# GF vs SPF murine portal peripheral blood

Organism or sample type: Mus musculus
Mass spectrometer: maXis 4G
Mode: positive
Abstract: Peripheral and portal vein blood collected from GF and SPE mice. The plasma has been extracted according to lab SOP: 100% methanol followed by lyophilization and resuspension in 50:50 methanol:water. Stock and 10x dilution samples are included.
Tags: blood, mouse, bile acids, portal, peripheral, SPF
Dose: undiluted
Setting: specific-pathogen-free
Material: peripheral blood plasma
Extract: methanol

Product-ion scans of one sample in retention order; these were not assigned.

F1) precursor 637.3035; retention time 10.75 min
strong (>30%): 337.0239 581.2434 637.3044
medium (5-30%): 147.1169 393.0853 525.1799 526.1866 582.2463
weak (<5%): 163.0167 175.0154 184.0741 227.0450 338.0285 394.0780

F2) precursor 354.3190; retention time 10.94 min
strong (>30%): 184.0758 313.2958 331.3007 332.3058 354.3204
medium (5-30%): 95.0154 129.0765 131.0843 135.0835 137.0989 251.2924 264.2740 314.3063 349.3194

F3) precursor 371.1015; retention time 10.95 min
strong (>30%): 250.9656 268.9737 285.0082 299.0658 355.0674
medium (5-30%): 91.0565 144.0951 167.0571 223.2094 251.9673 266.9961 283.0474 287.0096 358.0607

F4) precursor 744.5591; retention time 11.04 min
strong (>30%): 184.0740 385.2740
medium (5-30%): 124.9999 185.0770 266.2872 364.2624 386.2800 603.5347 604.5399 607.5065 742.5734 744.5657
weak (<5%): 93.0703 279.2660

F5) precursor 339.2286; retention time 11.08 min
strong (>30%): 337.1737 339.2278
medium (5-30%): 83.0865 97.0994 127.1519 149.1301 184.1742 221.2166 226.2192 243.1408 297.2961 321.3152 322.3225 337.1233

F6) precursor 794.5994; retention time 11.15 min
strong (>30%): 184.0737
medium (5-30%): 125.0006 185.0761 794.6005
weak (<5%): 86.0989 146.9831

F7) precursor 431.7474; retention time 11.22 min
strong (>30%): 86.0969 125.0024 140.9851 163.0161 184.0727 189.0093 382.1666 383.1659
medium (5-30%): 122.9748 167.0002 184.9907 195.0562 205.0524 223.0271

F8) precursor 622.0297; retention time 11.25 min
strong (>30%): 310.3106 622.0308
medium (5-30%): 97.1026 142.1261 156.1376 170.1559 289.9391 293.2798 311.3148 312.3191 540.0082
weak (<5%): 114.0925 184.0729 246.9221

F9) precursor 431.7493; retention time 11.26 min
strong (>30%): 86.0977 125.0014 163.0172 184.0738 211.0257 247.0811 383.1637 419.2620
medium (5-30%): 154.9997 177.0267 180.9983 199.0009 217.0351 382.1791

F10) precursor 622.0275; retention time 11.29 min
strong (>30%): 622.0284
medium (5-30%): 133.0844 225.9301 265.9438 288.9250 291.9382 293.2855 310.3159 540.0099 558.0153
weak (<5%): 311.3144 311.9502 393.9687 619.4106

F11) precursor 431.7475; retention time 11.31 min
strong (>30%): 86.0969 124.9996 163.0135 167.0027 184.0742
medium (5-30%): 128.0603 157.0182 170.9937 182.9970 209.0206 258.1061 382.1763 383.1746 419.2584

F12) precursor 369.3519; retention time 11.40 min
strong (>30%): 161.1327 369.3507
medium (5-30%): 95.0861 107.0853 109.1013 119.0863 123.1178 133.1021 135.1171 147.1178 175.1460 203.1806 215.1778 259.2416

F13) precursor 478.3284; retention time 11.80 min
strong (>30%): 478.3222
medium (5-30%): 153.0056 183.0602 185.1305 199.0234 353.2816 361.2971 439.2643 461.4007 473.1660 475.2885 475.4542
weak (<5%): 421.2446

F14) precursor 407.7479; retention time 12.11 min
strong (>30%): 86.0981 125.0023 163.0162 184.0732 334.1729 337.1672 339.1663
medium (5-30%): 109.1029 181.0253 185.0148 187.0062 189.0038 197.0352 203.0204

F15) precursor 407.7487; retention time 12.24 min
strong (>30%): 86.0982 125.0036 170.9976 184.0729 189.0070 203.0253 337.1662 339.1617
medium (5-30%): 163.0168 185.0114 227.0375 229.0337 334.1677 335.1675

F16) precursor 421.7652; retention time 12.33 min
strong (>30%): 337.1658 339.1639 421.7633
medium (5-30%): 86.0985 124.9977 163.0132 169.0155 184.0754 185.0069 189.0034 191.0021 203.0254 334.1650 335.1532

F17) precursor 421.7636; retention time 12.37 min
strong (>30%): 125.0008 170.9958 184.0742 185.0123 337.1673 339.1657 421.7574
medium (5-30%): 86.1001 163.0150 174.9875 176.9857 189.0133 203.0215 215.0201

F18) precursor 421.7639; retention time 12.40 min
strong (>30%): 163.0178 184.0736 189.0063 337.1655 339.1634
medium (5-30%): 86.0995 124.9992 164.9975 174.9905 199.0273 225.0417 229.0345 334.1686 421.7670

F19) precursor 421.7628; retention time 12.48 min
strong (>30%): 86.0968 184.0735 189.0065 239.0580 337.1645 339.1691
medium (5-30%): 140.9862 155.0007 163.0165 171.0044 172.9906 181.0259 335.1565 421.7614

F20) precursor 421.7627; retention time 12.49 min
strong (>30%): 86.0976 95.0880 124.9994 184.0763 337.1678
medium (5-30%): 163.0145 169.0147 185.0112 189.0082 199.0008 201.0052 203.0228 239.0549 339.1613

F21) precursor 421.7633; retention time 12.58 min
strong (>30%): 86.0982 184.0746 337.1664
medium (5-30%): 125.0001 163.0179 174.9898 182.9952 185.0120 185.0797 189.0060 199.0041 239.0585 338.1659 339.1689

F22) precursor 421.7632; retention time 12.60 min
strong (>30%): 337.1676 339.1682 421.7677
medium (5-30%): 163.0178 166.0642 169.0170 184.0741 185.0106 189.0076 213.0426 225.0423 239.0421 240.1044 338.1694

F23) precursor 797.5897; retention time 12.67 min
strong (>30%): 184.0740
medium (5-30%): 124.9998 185.0775
weak (<5%): 86.0973 146.9834 786.5992 787.6064 793.5939 794.5951 797.5915

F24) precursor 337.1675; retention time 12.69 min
strong (>30%): 83.0845 121.1044 123.0400 128.1067 142.1223 161.0139 170.1546 199.2056 223.2076 277.1267 296.2993 303.2982 321.3295 337.1634

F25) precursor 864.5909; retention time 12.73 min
strong (>30%): 184.0739
medium (5-30%): 125.0008 185.0769 862.6345 864.5892
weak (<5%): 86.0971 860.6177 861.6199

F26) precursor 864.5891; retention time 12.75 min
strong (>30%): 184.0738
medium (5-30%): 124.9998 862.6288 864.5908
weak (<5%): 86.0966 104.1075 185.0795 861.6126

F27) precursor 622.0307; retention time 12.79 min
strong (>30%): 622.0282
medium (5-30%): 228.9083 232.9837 264.2700 282.2787 373.9574 413.9672 457.9716 477.9852 540.0063 558.0159 604.6140
weak (<5%): 209.2042 250.2511

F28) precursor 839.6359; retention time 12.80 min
strong (>30%): 184.0738
medium (5-30%): 125.0012 185.0768 835.6048 836.6171 837.6213 839.6295
weak (<5%): 86.0971

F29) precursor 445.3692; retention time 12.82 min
strong (>30%): 85.1033 97.1015 139.0753 139.1462 149.1310 163.1500 183.0003 193.0924 307.3051 338.1674 339.1632 427.3591
medium (5-30%): 95.0834 217.1269

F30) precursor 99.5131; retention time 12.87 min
strong (>30%): 88.0050 97.0098 98.0090
medium (5-30%): 89.0030

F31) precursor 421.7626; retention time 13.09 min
strong (>30%): 86.0974 163.0143 174.9913 184.0742 337.1660
medium (5-30%): 125.0007 156.9834 181.0271 189.0052 199.0032 225.0426 338.1697 339.1652 363.1837

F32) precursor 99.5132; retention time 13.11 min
strong (>30%): 88.0052 97.0099
medium (5-30%): 78.9999 79.9974 83.9977 89.0028 93.0011 97.0983 98.0070
weak (<5%): 84.9958

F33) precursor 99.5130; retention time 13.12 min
strong (>30%): 88.0056 97.0105
medium (5-30%): 75.9477 76.9318 79.0017 79.9992 83.9971 89.0013 98.0035

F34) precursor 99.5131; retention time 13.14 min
strong (>30%): 88.0050 97.0103
medium (5-30%): 78.9997 83.9981 89.0010 91.0003 93.0047 98.0103
weak (<5%): 95.9508

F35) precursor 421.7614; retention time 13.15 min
strong (>30%): 86.0980 184.0749 337.1671 339.1650
medium (5-30%): 125.0000 163.0157 170.9962 174.9904 185.0099 189.0065 199.0020 225.0413 338.1685 421.7615

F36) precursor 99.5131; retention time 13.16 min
strong (>30%): 88.0053 89.0038 97.0107 98.0075
medium (5-30%): 78.9989 79.9964 83.0009 83.9987
weak (<5%): 92.9529

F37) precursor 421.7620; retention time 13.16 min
strong (>30%): 86.0977 163.0145 184.0737 337.1679 338.1686
medium (5-30%): 125.0022 170.9947 185.0097 189.0047 225.0417 339.1632 363.1858 365.1841 421.7620

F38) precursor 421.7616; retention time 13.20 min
strong (>30%): 86.0977 125.0011 163.0157 184.0749 337.1666 339.1634
medium (5-30%): 170.9940 174.9883 189.0058 203.0215 225.0429 334.1695 338.1703 421.7642

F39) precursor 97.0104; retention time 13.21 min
strong (>30%): 97.0105
medium (5-30%): 85.0060 88.0068

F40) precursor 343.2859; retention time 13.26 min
strong (>30%): 184.0730 264.2689
medium (5-30%): 124.9994 222.2232 229.0306 265.2718
weak (<5%): 81.0681 82.0660 95.0847 102.0558 157.0126 163.0801 184.2108 322.2646

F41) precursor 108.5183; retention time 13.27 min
strong (>30%): 88.0058 97.0102 98.0142
medium (5-30%): 78.9997 85.0084 87.0052 93.0040 94.0154 96.0098 96.9124 104.9849 106.0145
weak (<5%): 98.9529

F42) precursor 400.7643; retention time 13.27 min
strong (>30%): 184.0740 380.2518 389.2549
medium (5-30%): 125.0002 185.0776 293.1521 294.1578 371.2455 372.2422 380.7540 381.2504 389.7579 390.2563 390.7572

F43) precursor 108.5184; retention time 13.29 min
strong (>30%): 97.0107 98.0132 106.0144
medium (5-30%): 74.9989 79.0002 80.9410 85.0077 88.0068 89.0079 94.0135

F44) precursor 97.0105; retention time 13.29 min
strong (>30%): 88.0057 97.0101
medium (5-30%): 78.9999 88.0827

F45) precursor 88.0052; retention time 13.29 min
strong (>30%): 85.0084
medium (5-30%): 74.9983 81.9946 88.0068

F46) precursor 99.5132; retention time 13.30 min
strong (>30%): 88.0053 97.0099 98.0083
medium (5-30%): 79.0001 79.9985 83.9988 89.0039
weak (<5%): 84.9956 87.0046

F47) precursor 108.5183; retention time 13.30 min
strong (>30%): 98.0153
medium (5-30%): 76.0020 79.0003 79.0573 87.0037 95.0199 96.0112 97.0101 98.9661 106.0178
weak (<5%): 80.9321 88.0074 97.9486

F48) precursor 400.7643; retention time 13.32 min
strong (>30%): 184.0744 371.2447 389.2556
medium (5-30%): 86.0970 294.1595 295.1635 371.7487 379.2626 379.7465 380.2506 380.7559 381.2478 389.7561 390.2537

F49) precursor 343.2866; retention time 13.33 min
strong (>30%): 184.0729 264.2693
medium (5-30%): 182.9643 187.9863 188.0249 194.0911 197.0868 203.1468 224.1438 236.2321 253.0699 299.8931 343.2912
weak (<5%): 163.0135

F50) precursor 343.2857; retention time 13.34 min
strong (>30%): 184.0746 264.2683
medium (5-30%): 86.0954 125.0014 134.9322 256.2596 265.2748 267.7866
weak (<5%): 82.0673 90.9078 94.0375 104.1043 180.8639 214.9471

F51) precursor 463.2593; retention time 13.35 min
strong (>30%): 136.9316 154.9403 298.9876 316.9885 335.0030 341.3033
medium (5-30%): 81.0705 85.1037 118.9202 123.1192 184.0758 317.9927 343.1926 353.0154

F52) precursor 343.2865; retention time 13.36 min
strong (>30%): 184.0734 264.2692
medium (5-30%): 81.0719 125.0024 143.9948 186.0845 282.1457 316.8950 330.9444 337.9124 341.1625
weak (<5%): 233.8987 275.8339 328.9012

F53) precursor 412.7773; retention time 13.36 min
strong (>30%): 337.2061 371.2650
medium (5-30%): 86.0977 162.9478 163.0146 319.1957 338.2100 345.2101 355.2148 363.2177 371.7671 380.2719 380.7766 412.7766

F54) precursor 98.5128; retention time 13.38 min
strong (>30%): 87.0055 88.0058 96.0098 97.0104
medium (5-30%): 78.0003 82.9968 84.0004 86.0067 88.0232 89.9273 90.9500
weak (<5%): 81.9606

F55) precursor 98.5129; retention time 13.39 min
strong (>30%): 87.0046 96.0095 97.0100
medium (5-30%): 77.9997 88.0044 88.0260 95.0115
weak (<5%): 77.0220 78.9995 82.9983 86.0040 89.9440 92.9491

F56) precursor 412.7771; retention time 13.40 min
strong (>30%): 319.1948 337.2065 371.2650 371.7667 380.2700
medium (5-30%): 86.0957 162.9470 163.0170 184.0748 198.9659 338.2072 345.2091 372.2637 380.7693

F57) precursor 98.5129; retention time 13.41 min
strong (>30%): 87.0053 96.0107 97.0100
medium (5-30%): 78.0008 88.0051 89.0039
weak (<5%): 79.0007 95.0115

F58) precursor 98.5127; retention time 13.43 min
strong (>30%): 87.0055 96.0099
medium (5-30%): 78.0003 82.9980 88.0045 97.0095
weak (<5%): 78.0295 83.9983 86.0083 90.9477

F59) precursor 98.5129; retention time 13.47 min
strong (>30%): 87.0048 96.0103
medium (5-30%): 77.9997 82.9977 86.0077 88.0053 97.0103
weak (<5%): 90.9496

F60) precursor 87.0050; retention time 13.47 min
strong (>30%): 77.0015 87.0048
medium (5-30%): 81.9992 84.0082 84.9601

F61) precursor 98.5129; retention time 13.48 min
strong (>30%): 87.0049 96.0102
medium (5-30%): 77.9998 82.9969 86.0065 88.0049 97.0086
weak (<5%): 90.9491

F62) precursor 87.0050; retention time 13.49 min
strong (>30%): 78.0011 87.0043
medium (5-30%): 75.0119 81.9375 82.0005 84.0021 84.9639

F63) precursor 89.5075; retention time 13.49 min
strong (>30%): 87.0051
medium (5-30%): 77.9997
weak (<5%): 82.9980 86.0077 88.0058

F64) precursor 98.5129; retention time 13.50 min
strong (>30%): 87.0052 96.0100
medium (5-30%): 77.9997 82.9966 97.0109
weak (<5%): 86.0053 88.0057 89.9656 90.9494 95.0134

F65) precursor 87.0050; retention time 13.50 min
strong (>30%): 77.0018 82.0018 87.0064
medium (5-30%): 79.9426

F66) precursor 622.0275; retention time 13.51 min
strong (>30%): 622.0278
medium (5-30%): 540.0036
weak (<5%): 245.9349 269.9368 271.9351 287.9461 289.9396 290.9317 393.9686 413.9839 455.9803 475.9868 477.9899 558.0145

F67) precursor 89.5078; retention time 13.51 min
strong (>30%): 87.0051
medium (5-30%): 77.9999
weak (<5%): 82.9971 86.0075 88.0049

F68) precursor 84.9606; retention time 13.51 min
strong (>30%): 84.9606
medium (5-30%): 85.0029

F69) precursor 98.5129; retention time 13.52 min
strong (>30%): 87.0048 96.0102
medium (5-30%): 77.9997 82.9972 88.0040 97.0121
weak (<5%): 79.0001 86.0076

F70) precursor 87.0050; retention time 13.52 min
strong (>30%): 85.0081 87.0047
medium (5-30%): 77.0012 84.0173

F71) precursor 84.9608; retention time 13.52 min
strong (>30%): 84.9608
medium (5-30%): 75.4996 78.9919

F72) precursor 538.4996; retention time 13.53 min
strong (>30%): 498.4948 507.5000
medium (5-30%): 232.9627 238.9511 264.2751 276.9946 328.8090 451.7173 489.4927 494.7405 498.2155 507.9990 509.9977 515.2465

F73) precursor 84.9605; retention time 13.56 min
strong (>30%): 84.9603
weak (<5%): 85.1588

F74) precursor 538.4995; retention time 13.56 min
strong (>30%): 498.4868 507.4993
medium (5-30%): 177.0931 247.9317 250.9140 264.2762 321.9377 404.4893 431.9479 451.4922 476.7910 494.4920 507.9962 508.5091

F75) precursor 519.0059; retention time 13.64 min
strong (>30%): 498.4894 498.9935 507.4958
medium (5-30%): 79.0227 145.0113 218.9193 263.3100 264.2681 345.2946 371.1235 479.4410 498.2350 508.0070 508.4977

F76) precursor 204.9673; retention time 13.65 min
strong (>30%): 84.9609 131.0019 144.9937 163.0012 181.0152
medium (5-30%): 97.0307 127.9894 135.9712 143.9996 147.9639 159.9581 162.0135 162.9695 174.9965

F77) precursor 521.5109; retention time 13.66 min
strong (>30%): 498.4908 498.9913 507.4958
medium (5-30%): 227.8577 249.0062 281.8612 283.8079 331.8075 395.4793 428.1261 449.0466 451.4945 457.7154 517.0029

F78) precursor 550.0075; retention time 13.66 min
strong (>30%): 115.9600 133.9713 526.9912 527.4888
medium (5-30%): 113.9637 227.9251 229.9252 321.9267 519.4970 525.9973 527.9915 528.9902 536.9933 538.4966

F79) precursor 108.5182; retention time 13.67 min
strong (>30%): 87.0056 96.0101
medium (5-30%): 77.9993 82.9974 86.0077 95.0133 98.0150
weak (<5%): 99.0111 99.9504 105.0142

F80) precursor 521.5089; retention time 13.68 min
strong (>30%): 498.4878 507.4960
medium (5-30%): 95.0120 170.9446 324.8765 347.3228 385.7617 414.3952 418.8294 451.4908 454.0747 458.8851 488.2136 500.4883

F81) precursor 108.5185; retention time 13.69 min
strong (>30%): 87.0048 96.0103
medium (5-30%): 77.0033 77.9995 82.9986 86.0069 105.0149
weak (<5%): 81.9399 93.0214 95.0342 96.1028 98.0153 99.0153 99.9492

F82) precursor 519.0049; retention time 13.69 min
strong (>30%): 498.4899 498.9927 507.5061 507.9974
medium (5-30%): 229.9225 267.8404 281.8019 303.3078 311.8023 365.9640 381.8255 382.9366 397.8408 451.4469

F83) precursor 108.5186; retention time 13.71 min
strong (>30%): 77.9999 87.0047 96.0099
medium (5-30%): 82.9976 86.0069 95.0125 98.0168 99.0129 99.9481 105.0150
weak (<5%): 77.0033 77.9697 82.0004 95.0286

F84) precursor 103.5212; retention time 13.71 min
strong (>30%): 88.0247 90.0192
medium (5-30%): 79.0206 81.0157 84.9630 97.0309

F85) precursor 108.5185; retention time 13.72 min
strong (>30%): 77.9997 87.0052 96.0105
medium (5-30%): 77.0020 82.9977 86.0082 95.0130
weak (<5%): 98.0169 98.0996 105.0186

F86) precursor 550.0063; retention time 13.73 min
strong (>30%): 115.9606 526.9899 527.4934
medium (5-30%): 95.0113 117.9623 133.9704 321.9311 508.9953 520.0005 525.9937 527.9895 528.4963 537.0027 538.5009

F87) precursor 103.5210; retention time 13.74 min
strong (>30%): 79.0196 88.0222 97.0272 100.0326
medium (5-30%): 84.9608 88.0055 90.0196 99.0061 99.0266

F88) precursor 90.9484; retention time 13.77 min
strong (>30%): 87.0050 88.0050 88.0246
medium (5-30%): 75.0111 79.9891 81.9370 86.0226 89.0035 90.9455

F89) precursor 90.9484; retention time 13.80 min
strong (>30%): 87.0046 88.0047
medium (5-30%): 79.0005 79.0203 82.9977 86.0204 88.0238 89.0025

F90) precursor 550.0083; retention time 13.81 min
strong (>30%): 115.9600 526.9890 527.4951
medium (5-30%): 133.9682 248.9195 250.9122 411.8652 431.9528 443.7682 472.4913 526.5018 527.9909 536.9955 538.5013

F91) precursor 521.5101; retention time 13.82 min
strong (>30%): 498.4943 507.4932 507.9929
medium (5-30%): 167.0332 235.8614 247.9312 254.8960 260.0270 353.6978 368.4321 438.4399 470.4790 476.6806 518.5021
